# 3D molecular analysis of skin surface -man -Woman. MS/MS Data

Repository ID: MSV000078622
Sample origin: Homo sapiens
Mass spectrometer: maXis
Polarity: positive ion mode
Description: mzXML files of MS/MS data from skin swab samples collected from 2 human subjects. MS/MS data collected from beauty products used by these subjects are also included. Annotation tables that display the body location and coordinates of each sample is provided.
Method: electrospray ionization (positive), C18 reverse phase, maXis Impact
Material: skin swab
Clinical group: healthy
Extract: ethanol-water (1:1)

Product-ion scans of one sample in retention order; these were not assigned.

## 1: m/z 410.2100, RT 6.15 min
MZ = [405.402, 340.181, 355.241, 312.266, 202.966, 321.104, 369.231, 338.085, 145.104, 331.173, 141.025, 175.059, 295.263, 371.157]
I = [100, 98, 93, 87, 80, 80, 78, 76, 72, 72, 67, 65, 65, 61]

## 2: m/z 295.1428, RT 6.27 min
MZ = [293.245, 277.221, 257.250, 81.884, 160.133, 275.266, 193.013, 160.167, 226.955, 142.124, 293.138, 113.935, 161.138, 273.993]
I = [100, 38, 36, 34, 34, 31, 29, 28, 25, 23, 23, 23, 22, 21]

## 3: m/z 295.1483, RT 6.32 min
MZ = [160.136, 277.217, 293.243, 161.143, 251.107, 208.790, 203.906, 249.008, 183.141, 293.167, 151.115, 257.252, 231.214, 230.990]
I = [100, 68, 67, 60, 55, 51, 50, 44, 42, 42, 36, 36, 35, 34]

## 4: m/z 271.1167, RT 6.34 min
MZ = [205.204, 254.248, 221.915, 253.218, 100.940, 112.927, 127.105, 138.966, 139.153, 227.166, 210.153, 212.148, 243.982]
I = [100, 80, 68, 58, 52, 52, 48, 46, 46, 46, 45, 32, 14]

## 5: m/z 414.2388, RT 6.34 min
MZ = [309.276, 158.027, 372.178, 373.162, 310.290, 321.002, 354.883, 281.248, 132.102, 412.342, 353.003, 192.006, 295.258, 372.147]
I = [100, 93, 91, 89, 86, 84, 79, 71, 70, 70, 62, 61, 59, 57]

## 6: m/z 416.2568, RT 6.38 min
MZ = [414.360, 297.278, 298.283, 406.270, 109.072, 374.972, 299.286, 177.164, 350.873, 414.279, 301.034, 211.196, 347.192, 399.234]
I = [100, 96, 61, 20, 17, 16, 16, 16, 15, 15, 14, 14, 13, 13]

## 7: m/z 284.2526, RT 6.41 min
MZ = [215.199, 163.125, 226.091, 245.149, 111.116, 76.873, 275.152, 152.181, 247.927]
I = [100, 75, 70, 53, 47, 44, 38, 33, 16]

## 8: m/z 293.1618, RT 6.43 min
MZ = [160.134, 107.092, 212.981, 151.113, 188.056, 142.127, 277.225, 255.268, 143.130, 158.987, 184.088, 291.235, 116.838, 273.106]
I = [100, 43, 43, 40, 38, 35, 31, 29, 27, 26, 25, 23, 23, 19]

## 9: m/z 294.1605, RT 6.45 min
MZ = [160.134, 260.091, 274.219, 199.132, 279.244, 255.262, 102.092, 277.991, 196.016, 142.132, 130.063, 257.246, 256.118, 255.198]
I = [100, 49, 47, 42, 40, 39, 36, 36, 34, 32, 32, 31, 27, 22]

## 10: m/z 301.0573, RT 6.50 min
MZ = [109.107, 247.996, 290.976, 259.255, 249.009, 246.957, 258.252, 161.018, 180.911, 191.001, 155.141, 243.178, 206.060, 246.285]
I = [100, 96, 91, 89, 81, 79, 74, 70, 68, 60, 53, 51, 45, 32]

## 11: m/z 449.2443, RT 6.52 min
MZ = [369.237, 367.381, 359.102, 244.969, 315.045, 324.325, 251.900, 264.911, 130.909, 315.005, 386.929, 335.196, 407.209, 195.204]
I = [100, 98, 93, 88, 86, 86, 76, 71, 67, 64, 60, 59, 59, 57]

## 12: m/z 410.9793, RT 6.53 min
MZ = [409.265, 232.230, 123.042, 356.336, 95.088, 325.977, 299.909, 325.259, 388.269, 351.883, 376.321, 409.103, 371.136, 279.064]
I = [100, 81, 77, 77, 75, 74, 72, 70, 70, 67, 67, 67, 65, 63]

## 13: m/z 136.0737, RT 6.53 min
MZ = [134.085, 121.093, 127.955, 108.091, 101.948, 88.950]
I = [100, 60, 50, 42, 38, 26]

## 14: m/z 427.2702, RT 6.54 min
MZ = [324.327, 309.278, 325.329, 175.993, 310.284, 317.940, 345.093, 244.209, 369.022, 219.017, 222.135, 423.134, 425.216, 239.164]
I = [100, 22, 21, 6, 6, 5, 5, 5, 5, 5, 5, 4, 4, 4]

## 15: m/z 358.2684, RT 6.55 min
MZ = [356.240, 267.935, 339.288, 340.352, 230.864, 135.002, 297.330, 289.922, 318.064, 356.323, 332.204, 155.203, 356.204]
I = [100, 98, 76, 73, 71, 69, 69, 67, 65, 63, 61, 53, 31]

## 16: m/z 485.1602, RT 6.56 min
MZ = [365.147, 146.094, 474.289, 475.269, 144.076, 348.955, 411.735, 217.139, 481.803, 462.233, 470.358, 243.945, 394.852, 259.091]
I = [100, 55, 54, 52, 51, 47, 47, 44, 44, 41, 41, 40, 39, 37]

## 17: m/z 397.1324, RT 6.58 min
MZ = [309.286, 395.241, 292.032, 128.954, 385.197, 271.150, 335.862, 357.234, 395.282, 394.239, 194.943, 327.196, 338.248, 395.204]
I = [100, 78, 54, 52, 49, 45, 45, 45, 43, 41, 40, 38, 38, 38]

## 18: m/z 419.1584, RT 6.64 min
MZ = [284.270, 417.373, 416.371, 380.925, 385.689, 297.281, 244.132, 243.883, 282.856, 283.268, 327.293, 373.958, 333.173, 417.191]
I = [100, 67, 65, 58, 55, 54, 50, 44, 43, 43, 42, 42, 40, 40]

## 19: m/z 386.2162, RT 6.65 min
MZ = [297.280, 384.709, 384.213, 224.007, 315.903, 274.182, 280.939, 309.230, 304.951, 342.322, 373.439, 345.944, 343.693, 384.245]
I = [100, 81, 79, 73, 71, 63, 62, 49, 47, 45, 45, 41, 40, 40]

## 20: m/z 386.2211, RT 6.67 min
MZ = [297.268, 283.258, 343.089, 386.217, 252.912, 384.332, 384.198, 327.931, 94.004, 199.054, 289.153, 315.048, 319.966, 267.008]
I = [100, 66, 58, 56, 55, 55, 54, 52, 49, 49, 46, 46, 44, 41]

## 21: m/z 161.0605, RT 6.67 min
MZ = [146.085, 147.106, 135.092, 116.924, 126.966, 131.059, 144.000, 145.077, 122.058, 125.090]
I = [100, 40, 37, 36, 33, 31, 28, 27, 25, 4]

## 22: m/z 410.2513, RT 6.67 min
MZ = [254.148, 350.005, 379.183, 371.159, 337.195, 166.090, 330.929, 343.863, 357.433, 310.305, 408.326, 310.965, 83.062, 368.278]
I = [100, 96, 85, 83, 81, 79, 79, 79, 79, 77, 77, 73, 69, 69]

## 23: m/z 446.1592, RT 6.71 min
MZ = [443.396, 443.262, 151.949, 177.117, 215.092, 443.336, 421.761, 271.964, 173.086, 354.850, 376.978, 387.897, 425.197, 206.867]
I = [100, 69, 61, 56, 50, 50, 48, 47, 46, 43, 41, 40, 38, 37]

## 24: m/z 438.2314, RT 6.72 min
MZ = [242.047, 414.162, 261.870, 312.930, 435.271, 357.216, 419.211, 435.230, 287.997, 397.427, 420.120, 367.946, 262.956, 332.031]
I = [100, 78, 76, 75, 71, 67, 64, 64, 60, 58, 58, 56, 51, 51]

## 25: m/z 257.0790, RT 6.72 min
MZ = [255.180, 203.870, 225.083, 124.897]
I = [100, 81, 51, 47]

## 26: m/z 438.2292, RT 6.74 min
MZ = [290.064, 348.098, 335.718, 318.914, 132.103, 378.932, 328.162, 351.989, 391.248, 316.948, 265.161, 436.373, 368.901, 127.890]
I = [100, 100, 92, 87, 85, 83, 79, 75, 71, 67, 65, 65, 62, 60]

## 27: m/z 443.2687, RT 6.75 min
MZ = [189.169, 441.301, 239.152, 203.030, 443.275, 309.277, 347.200, 324.227, 167.053, 259.134, 401.177, 321.039, 425.202, 334.170]
I = [100, 100, 89, 73, 66, 61, 59, 54, 45, 45, 44, 42, 42, 38]

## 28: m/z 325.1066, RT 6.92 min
MZ = [323.257, 286.288, 216.988, 147.083, 179.141, 285.281, 323.154, 139.890, 227.948, 267.184, 305.203, 249.274, 292.340, 267.220]
I = [100, 70, 49, 46, 46, 44, 42, 38, 37, 36, 34, 31, 27, 10]

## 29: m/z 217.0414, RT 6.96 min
MZ = [215.265, 174.992, 92.064, 115.052, 114.956, 128.988, 188.917]
I = [100, 74, 69, 69, 68, 68, 52]

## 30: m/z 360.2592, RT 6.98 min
MZ = [208.993, 357.254, 268.298, 316.195, 300.918, 283.718, 341.312, 324.020, 136.156, 277.034, 319.035, 320.181, 345.716]
I = [100, 96, 94, 92, 84, 76, 73, 71, 61, 59, 45, 37, 31]

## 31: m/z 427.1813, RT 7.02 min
MZ = [311.295, 337.211, 191.927, 358.835, 226.960, 324.328, 425.215, 409.358, 165.870, 296.910, 357.021, 424.078, 288.920, 309.294]
I = [100, 54, 50, 50, 49, 48, 48, 47, 44, 44, 44, 43, 42, 41]

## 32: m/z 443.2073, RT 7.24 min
MZ = [227.120, 317.928, 177.115, 441.264, 361.230, 180.885, 441.307, 441.235, 311.254, 174.982, 379.907, 420.656, 377.297, 373.969]
I = [100, 86, 84, 84, 82, 77, 74, 70, 68, 63, 63, 63, 60, 58]

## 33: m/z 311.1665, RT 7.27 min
MZ = [189.167, 143.989, 237.222, 140.994, 119.089, 88.951, 309.040, 272.875, 309.201, 237.243, 309.124, 129.926, 270.903]
I = [100, 94, 90, 86, 82, 71, 65, 55, 47, 41, 35, 33, 20]

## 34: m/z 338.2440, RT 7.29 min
MZ = [303.320, 321.318, 218.883, 135.019, 226.251, 331.214, 219.028, 135.001, 133.910, 290.883, 270.988, 240.840, 169.926]
I = [100, 77, 61, 55, 53, 52, 51, 45, 40, 29, 27, 16, 7]

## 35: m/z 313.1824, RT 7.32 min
MZ = [311.136, 184.892, 257.239, 250.093, 271.129, 276.172, 293.240, 221.227, 259.027, 311.094, 311.297]
I = [100, 90, 90, 86, 75, 71, 71, 69, 69, 69, 35]

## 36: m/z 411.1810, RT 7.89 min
MZ = [393.216, 210.191, 221.178, 394.037, 284.020, 160.059, 409.347, 156.890, 250.179, 235.159, 381.782, 396.379, 409.218, 240.764]
I = [100, 98, 96, 92, 90, 86, 84, 82, 82, 78, 78, 76, 76, 74]

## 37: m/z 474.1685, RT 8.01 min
MZ = [472.366, 455.373, 471.366, 337.169, 144.071, 470.955, 441.785, 178.933, 311.297, 190.084, 221.120, 270.976, 471.276, 323.230]
I = [100, 84, 71, 54, 51, 48, 47, 44, 43, 41, 41, 41, 41, 41]

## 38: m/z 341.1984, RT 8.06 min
MZ = [339.176, 285.279, 339.284, 80.919, 167.179, 154.829, 249.250, 123.112, 267.300, 327.204, 173.157, 155.951, 267.271, 286.297]
I = [100, 73, 72, 53, 53, 52, 52, 49, 48, 47, 45, 43, 43, 42]

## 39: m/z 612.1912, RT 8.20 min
MZ = [474.936, 601.188, 539.354, 596.863, 510.304, 596.595, 580.688, 443.921, 588.347, 596.508, 583.020, 583.376, 609.216, 526.843]
I = [100, 93, 83, 78, 69, 69, 68, 66, 65, 63, 59, 59, 59, 57]

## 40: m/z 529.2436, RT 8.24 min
MZ = [257.200, 170.130, 256.967, 318.682, 350.425, 527.670, 327.829, 247.224, 447.803, 388.873, 353.146, 241.219, 311.016, 311.297]
I = [100, 84, 82, 81, 81, 81, 76, 72, 69, 67, 66, 63, 63, 61]

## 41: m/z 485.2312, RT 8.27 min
MZ = [483.356, 445.775, 322.991, 367.194, 458.200, 337.838, 452.299, 325.786, 226.960, 451.812, 181.122, 451.774, 341.174, 454.370]
I = [100, 77, 76, 76, 71, 70, 70, 67, 64, 64, 63, 63, 60, 60]

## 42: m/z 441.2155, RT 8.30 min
MZ = [441.209, 308.977, 411.957, 118.977, 269.072, 388.928, 315.150, 406.756, 439.326, 407.270, 439.266, 159.019, 352.208, 407.868]
I = [100, 79, 78, 72, 67, 66, 64, 63, 63, 61, 60, 58, 57, 57]

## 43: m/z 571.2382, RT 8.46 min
MZ = [569.309, 336.260, 367.068, 333.180, 569.371, 557.339, 568.856, 258.917, 503.324, 527.990, 283.267, 569.468, 476.903, 556.076]
I = [100, 58, 57, 54, 54, 52, 49, 45, 45, 45, 42, 41, 39, 35]

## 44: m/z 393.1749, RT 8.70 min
MZ = [149.024, 239.226, 167.035, 262.280, 362.192, 391.317, 313.170, 117.072, 326.033, 279.159, 391.183, 150.826, 197.222, 149.155]
I = [100, 39, 37, 37, 37, 33, 30, 28, 28, 24, 20, 19, 15, 14]

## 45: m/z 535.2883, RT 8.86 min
MZ = [533.378, 532.353, 469.391, 177.111, 215.092, 353.235, 343.342, 533.453, 135.001, 226.951, 453.772, 141.169, 294.935, 425.881]
I = [100, 92, 72, 68, 54, 54, 53, 53, 51, 48, 48, 47, 47, 44]

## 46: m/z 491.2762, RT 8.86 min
MZ = [133.088, 239.146, 221.137, 428.225, 489.347, 268.960, 195.123, 488.843, 489.311, 352.910, 451.356, 240.152, 381.324, 448.416]
I = [100, 78, 45, 39, 36, 34, 34, 34, 33, 32, 30, 29, 29, 29]

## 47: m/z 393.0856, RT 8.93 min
MZ = [149.026, 306.160, 391.246, 327.072, 121.006, 156.941, 391.190, 347.788, 259.041, 310.055, 377.340, 391.156, 390.196, 102.976]
I = [100, 69, 67, 65, 59, 54, 49, 44, 42, 41, 41, 37, 33, 31]

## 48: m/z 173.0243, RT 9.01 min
MZ = [119.092, 124.165, 158.117, 144.081, 171.068, 102.861, 138.975, 147.988]
I = [100, 100, 78, 73, 69, 63, 59, 47]

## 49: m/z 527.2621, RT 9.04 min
MZ = [525.282, 310.753, 410.755, 525.402, 458.903, 161.101, 268.947, 457.851, 525.340, 370.453, 422.357, 507.412, 184.893, 489.333]
I = [100, 57, 54, 50, 49, 47, 46, 46, 46, 44, 44, 44, 43, 43]

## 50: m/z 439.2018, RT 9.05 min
MZ = [437.232, 265.960, 167.068, 337.911, 437.323, 239.162, 306.889, 284.903, 374.000, 264.932, 273.052, 371.162, 411.372, 436.671]
I = [100, 22, 20, 18, 18, 17, 16, 15, 15, 15, 15, 15, 15, 14]

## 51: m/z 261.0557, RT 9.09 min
MZ = [259.079, 138.818, 162.045, 172.887, 226.158, 259.117, 259.141, 218.856, 251.005, 162.022, 172.976, 220.020, 207.988, 219.030]
I = [100, 90, 89, 84, 84, 73, 73, 63, 62, 54, 54, 48, 40, 33]

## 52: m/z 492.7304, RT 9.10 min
MZ = [422.878, 424.892, 90.980, 369.160, 460.777, 288.962, 355.135, 430.152, 135.008, 471.803, 286.948, 220.930, 169.008, 288.915]
I = [100, 81, 64, 52, 52, 51, 50, 49, 47, 46, 44, 43, 42, 42]

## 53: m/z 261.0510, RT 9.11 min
MZ = [259.078, 132.004, 255.878, 259.106, 131.004, 233.163, 220.898, 205.188]
I = [100, 39, 39, 37, 33, 31, 31, 6]

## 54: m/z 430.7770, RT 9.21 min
MZ = [226.952, 294.936, 362.925, 429.253, 300.302, 158.970, 425.522, 428.321, 214.070, 90.979, 343.167, 429.172, 226.853, 139.819]
I = [100, 71, 51, 16, 14, 13, 12, 12, 11, 11, 11, 11, 10, 10]

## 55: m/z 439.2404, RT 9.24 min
MZ = [437.237, 379.653, 310.014, 347.181, 372.184, 270.974, 410.366, 369.253, 314.356, 254.880, 301.213, 258.943, 400.234, 435.771]
I = [100, 26, 24, 22, 21, 20, 19, 18, 18, 17, 17, 16, 16, 16]

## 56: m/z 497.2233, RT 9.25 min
MZ = [226.951, 463.289, 362.923, 495.290, 135.009, 364.188, 429.253, 158.975, 363.932, 426.865, 227.963, 158.959, 495.245, 495.561]
I = [100, 30, 29, 25, 22, 21, 21, 20, 19, 19, 19, 18, 18, 18]

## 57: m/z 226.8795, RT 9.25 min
MZ = [158.963, 143.960, 156.065, 158.995, 209.935, 187.994, 212.132, 107.092, 141.001, 114.957, 183.105, 126.964, 202.996, 197.111]
I = [100, 64, 63, 62, 52, 47, 47, 46, 45, 44, 44, 43, 39, 38]

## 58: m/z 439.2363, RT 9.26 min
MZ = [437.234, 135.007, 406.227, 107.011, 263.917, 437.349, 107.085, 357.137, 372.174, 436.137, 301.922, 371.182, 309.279, 374.333]
I = [100, 15, 15, 14, 14, 14, 12, 11, 9, 9, 9, 9, 8, 7]

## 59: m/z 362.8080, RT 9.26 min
MZ = [226.952, 158.966, 361.148, 245.061, 159.967, 185.122, 164.009, 294.933, 228.950, 361.108, 227.948, 196.829, 224.176, 228.890]
I = [100, 40, 32, 26, 25, 21, 20, 19, 18, 17, 13, 9, 6, 6]

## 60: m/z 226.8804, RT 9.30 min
MZ = [98.964, 158.965, 110.125, 182.083, 143.963, 183.091, 186.979, 131.093, 160.969, 163.818, 149.034, 197.103, 210.123, 160.209]
I = [100, 94, 89, 87, 83, 82, 76, 72, 72, 69, 65, 59, 28, 20]

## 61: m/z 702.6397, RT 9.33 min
MZ = [430.909, 226.953, 294.935, 362.923, 498.900, 566.888, 158.969, 684.645, 135.005, 612.833, 665.382, 282.977, 296.943, 699.485]
I = [100, 73, 52, 50, 49, 44, 43, 28, 27, 27, 26, 26, 25, 25]

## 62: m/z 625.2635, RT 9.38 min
MZ = [162.961, 421.359, 264.093, 588.297, 498.424, 242.923, 497.416, 507.147, 621.921, 226.952, 542.907, 608.561, 492.935, 537.916]
I = [100, 90, 77, 76, 74, 73, 71, 69, 67, 66, 66, 66, 64, 64]

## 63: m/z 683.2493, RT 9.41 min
MZ = [681.404, 681.489, 681.708, 552.038, 519.233, 437.373, 243.153, 680.405, 387.194, 613.411, 319.241, 550.874, 652.135, 661.846]
I = [100, 100, 100, 95, 92, 91, 88, 81, 77, 77, 72, 72, 70, 70]

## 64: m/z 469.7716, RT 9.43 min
MZ = [332.942, 467.269, 360.232, 467.803, 184.903, 261.084, 402.967, 404.906, 401.935, 226.956, 273.034, 128.954, 268.976, 294.945]
I = [100, 94, 77, 71, 68, 67, 67, 65, 64, 61, 61, 57, 54, 49]

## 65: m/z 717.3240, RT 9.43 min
MZ = [714.521, 515.886, 362.953, 226.951, 713.496, 701.900, 227.190, 175.064, 700.456, 107.972, 196.141, 323.150, 649.911, 362.923]
I = [100, 73, 66, 59, 57, 55, 53, 50, 50, 48, 48, 46, 45, 44]

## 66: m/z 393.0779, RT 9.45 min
MZ = [106.067, 332.245, 367.120, 197.976, 135.003, 107.864, 226.950, 149.025, 391.179, 391.112, 279.853, 311.015, 170.009, 107.919]
I = [100, 88, 86, 84, 74, 72, 66, 64, 60, 58, 54, 48, 38, 26]

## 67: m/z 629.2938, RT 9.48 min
MZ = [430.913, 184.917, 627.703, 493.126, 214.170, 242.001, 492.905, 415.965, 544.003, 558.608, 598.385, 220.926, 226.956, 323.916]
I = [100, 76, 76, 70, 69, 66, 66, 64, 64, 64, 64, 63, 61, 60]

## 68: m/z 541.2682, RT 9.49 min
MZ = [270.977, 537.936, 86.037, 336.923, 226.953, 476.951, 507.292, 219.026, 304.894, 271.984, 538.377, 283.072, 508.009, 473.845]
I = [100, 29, 28, 28, 27, 26, 26, 23, 23, 23, 23, 22, 22, 21]

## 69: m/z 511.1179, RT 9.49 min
MZ = [142.939, 226.953, 509.425, 229.118, 508.193, 397.831, 216.931, 306.897, 309.379, 507.803, 155.078, 469.324, 308.892, 191.862]
I = [100, 82, 54, 47, 46, 44, 40, 38, 38, 34, 33, 33, 32, 31]

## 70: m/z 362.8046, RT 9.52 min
MZ = [226.953, 158.962, 227.950, 361.156, 261.146, 78.876, 360.126, 278.073, 129.996, 81.999, 294.771, 90.988, 183.904, 235.037]
I = [100, 26, 16, 13, 8, 7, 7, 7, 6, 5, 5, 5, 5, 5]

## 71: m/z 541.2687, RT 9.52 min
MZ = [539.323, 270.977, 289.950, 173.082, 336.919, 520.746, 171.059, 268.960, 265.953, 539.290, 200.950, 271.981, 406.327, 408.106]
I = [100, 99, 74, 66, 66, 61, 60, 57, 55, 53, 51, 49, 49, 48]

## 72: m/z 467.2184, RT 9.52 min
MZ = [464.281, 265.964, 329.059, 392.314, 399.119, 392.117, 465.203, 160.966, 129.987, 449.131, 310.914, 362.928, 135.001, 372.732]
I = [100, 92, 57, 54, 53, 51, 51, 47, 46, 46, 45, 45, 44, 43]

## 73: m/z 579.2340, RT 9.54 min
MZ = [576.878, 164.920, 309.996, 456.810, 509.142, 164.940, 492.298, 577.410, 135.003, 226.957, 445.953, 559.778, 576.372, 376.940]
I = [100, 85, 62, 59, 56, 54, 51, 51, 49, 49, 47, 46, 46, 45]

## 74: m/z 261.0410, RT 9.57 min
MZ = [259.077, 259.109, 220.936, 248.176, 125.162, 207.099, 245.108, 81.998]
I = [100, 84, 63, 49, 48, 41, 33, 5]

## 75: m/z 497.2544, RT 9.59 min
MZ = [226.954, 294.933, 362.923, 495.575, 171.073, 373.183, 344.126, 494.558, 235.952, 227.045, 422.675, 86.120, 382.423, 495.264]
I = [100, 26, 26, 22, 20, 18, 17, 17, 16, 16, 15, 15, 15, 15]

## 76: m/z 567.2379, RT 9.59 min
MZ = [226.950, 362.927, 430.915, 534.879, 498.902, 158.965, 209.120, 469.331, 364.929, 294.944, 524.332, 230.926, 493.187, 369.188]
I = [100, 70, 23, 22, 17, 16, 16, 15, 15, 14, 14, 14, 13, 13]

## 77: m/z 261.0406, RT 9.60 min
MZ = [259.117, 226.098, 259.013, 259.081, 176.138, 183.781, 137.907]
I = [100, 85, 72, 64, 62, 46, 43]

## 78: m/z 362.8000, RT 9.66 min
MZ = [226.950, 158.963, 361.142, 226.987, 361.115, 319.153, 360.327, 361.245, 228.956, 332.061, 352.823]
I = [100, 76, 44, 17, 16, 13, 13, 13, 12, 2, 2]

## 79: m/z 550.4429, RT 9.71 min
MZ = [481.261, 519.324, 175.848, 477.111, 508.538, 464.916, 528.634, 416.907, 148.187, 513.031, 539.496, 486.919, 193.798, 201.036]
I = [100, 78, 75, 73, 73, 72, 70, 69, 67, 66, 63, 61, 60, 60]

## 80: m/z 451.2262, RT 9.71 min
MZ = [381.294, 409.320, 352.165, 226.946, 315.013, 284.965, 382.298, 387.135, 398.100, 244.925, 89.944, 449.277, 135.011, 253.148]
I = [100, 58, 40, 39, 39, 37, 37, 36, 34, 32, 31, 31, 30, 30]

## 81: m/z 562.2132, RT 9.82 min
MZ = [226.957, 362.925, 430.923, 560.368, 475.292, 560.411, 362.979, 382.315, 151.035, 264.905, 389.095, 559.333, 560.279, 134.999]
I = [100, 99, 81, 65, 51, 48, 47, 47, 46, 46, 45, 45, 44, 43]

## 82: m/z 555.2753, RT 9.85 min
MZ = [518.844, 553.435, 552.630, 553.677, 547.947, 551.880, 522.086, 553.639, 190.900, 467.158, 352.890, 299.356, 353.006, 462.452]
I = [100, 89, 80, 79, 74, 74, 66, 66, 64, 63, 61, 59, 59, 59]

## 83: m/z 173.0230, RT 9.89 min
MZ = [77.903, 171.066, 160.113, 152.015, 158.095]
I = [100, 96, 85, 79, 69]

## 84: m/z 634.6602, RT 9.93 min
MZ = [430.915, 362.928, 226.955, 633.112, 158.968, 632.103, 631.449, 498.912, 432.916, 294.936, 318.013, 565.298, 460.379, 251.079]
I = [100, 96, 70, 51, 38, 37, 35, 34, 31, 29, 25, 25, 24, 23]

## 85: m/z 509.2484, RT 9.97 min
MZ = [507.330, 217.934, 261.136, 155.085, 441.236, 305.971, 441.267, 467.391, 226.958, 348.876, 366.956, 284.331, 392.893, 441.253]
I = [100, 50, 49, 42, 38, 37, 36, 36, 34, 32, 32, 31, 29, 29]

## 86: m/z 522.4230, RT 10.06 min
MZ = [270.320, 381.305, 520.334, 254.147, 518.849, 296.330, 520.842, 133.087, 177.110, 362.707, 371.175, 257.093, 238.039, 298.345]
I = [100, 78, 70, 65, 65, 63, 63, 61, 57, 56, 56, 55, 50, 50]

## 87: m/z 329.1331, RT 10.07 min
MZ = [128.954, 259.085, 286.271, 109.131, 318.979, 287.717, 233.088, 322.085, 287.744, 287.798]
I = [100, 98, 92, 81, 81, 77, 64, 60, 36, 26]

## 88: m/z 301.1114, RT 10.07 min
MZ = [175.933, 285.184, 165.012, 118.920, 253.862, 171.032, 255.291, 243.892, 259.168, 294.299]
I = [100, 96, 80, 74, 72, 67, 67, 57, 35, 11]
